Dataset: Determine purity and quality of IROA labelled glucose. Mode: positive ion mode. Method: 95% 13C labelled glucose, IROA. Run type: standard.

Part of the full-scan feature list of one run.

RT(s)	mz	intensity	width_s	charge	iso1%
65	210.126	1.1e6	4	-	-
65	204.067	1.0e6	4	-	-
65	296.607	8.9e5	4	-	-
65	174.031	8.9e5	6	-	-
65	312.118	6.3e5	3	-	-
65	266.115	4.7e5	3	-	-
65	225.117	1.6e6	5	-	-
65	315.118	1.5e6	8	-	-
65	265.110	1.3e6	4	-	-
65	304.593	9.8e5	5	-	-
65	313.096	8.0e5	4	-	-
65	320.606	7.3e5	2	-	-
65	409.172	5.9e5	3	-	-
65	291.185	5.1e5	11	-	-
65	233.111	4.0e5	3	-	-
65	145.044	1.6e6	7	-	-
65	267.106	8.1e5	14	-	-
65	224.114	6.5e5	5	-	-
65	133.075	4.5e5	8	-	-
66	213.072	1.5e6	5	-	-
66	212.570	6.4e5	3	-	-
66	124.531	5.0e5	23	-	-
66	217.572	4.4e5	4	-	-
66	357.129	1.9e6	9	-	-
66	268.109	1.8e6	14	-	-
66	301.032	5.5e5	3	-	-
66	264.106	5.2e5	3	-	-
66	296.125	4.9e5	3	-	-
66	116.089	4.6e5	4	-	-
66	266.094	4.0e5	3	-	-
66	103.085	3.7e5	3	-	-
66	381.208	3.5e5	2	-	-
66	283.101	1.9e6	6	-	-
66	297.129	1.5e6	8	-	-
66	119.090	1.1e6	38	-	-
66	196.056	7.9e5	7	-	-
66	178.109	5.4e5	3	-	-
66	310.111	4.4e5	6	-	-
66	133.107	3.5e5	2	-	-
67	162.105	1.1e6	4	-	-
67	382.211	6.8e5	9	-	-
67	216.553	6.6e5	5	-	-
67	98.097	4.9e5	4	-	-
67	375.109	4.0e5	4	-	-
67	140.056	1.9e6	4	-	-
67	100.058	7.8e5	6	-	-
67	307.180	4.8e5	8	-	-
67	139.053	3.8e5	3	-	-
67	116.107	1.1e6	4	-	-
67	123.030	4.9e5	2	-	-
67	253.139	4.5e5	3	-	-
67	148.097	4.4e5	5	-	-
67	220.091	3.6e5	2	-	-
68	214.549	5.4e5	11	-	-
68	168.104	4.6e5	6	-	-
68	209.130	4.5e5	7	-	-
68	259.021	4.0e5	16	-	-
68	89.108	3.5e5	3	-	-
68	341.125	9.4e5	10	-	-
68	150.527	6.7e5	12	-	-
68	192.038	5.2e5	3	-	-
68	302.029	4.8e5	11	-	-
68	426.088	4.6e5	9	-	-
68	285.129	4.6e5	4	-	-
68	162.086	4.5e5	3	-	-
68	340.121	4.4e5	10	-	-
68	282.118	4.4e5	3	-	-
68	268.101	3.7e5	2	-	-
68	115.112	3.0e5	2	-	-
69	178.982	1.7e6	21	-	-
69	298.120	9.6e5	7	-	-
69	205.061	9.5e5	11	-	-
69	133.064	5.8e5	5	-	-
69	151.546	5.8e5	12	-	-
69	207.058	5.7e5	6	-	-
69	237.095	3.9e5	4	-	-
69	226.577	3.5e5	5	-	-
69	282.037	4.9e5	20	-	-
69	131.072	8.3e5	4	-	-
69	100.983	3.8e5	38	-	-
70	114.065	1.2e6	4	-	-
70	133.034	1.0e6	25	-	-
70	175.050	6.9e5	11	-	-
70	148.085	5.3e5	4	-	-
70	130.532	5.1e5	16	-	-
70	105.026	4.3e5	40	-	-
70	150.083	4.0e5	4	-	-
70	111.527	4.0e5	2	-	-
70	153.058	3.3e5	7	-	-
70	142.522	3.0e5	3	-	-
70	157.981	1.5e6	24	-	-
70	159.543	7.5e5	8	-	-
70	96.021	5.3e5	17	-	-
70	159.042	4.1e5	3	-	-
70	151.075	5.0e5	9	-	-
70	151.076	4.7e5	19	-	-
70	133.043	3.2e5	6	-	-
71	170.984	5.5e5	15	-	-
71	224.988	5.2e5	43	-	-
71	280.102	4.4e5	4	-	-
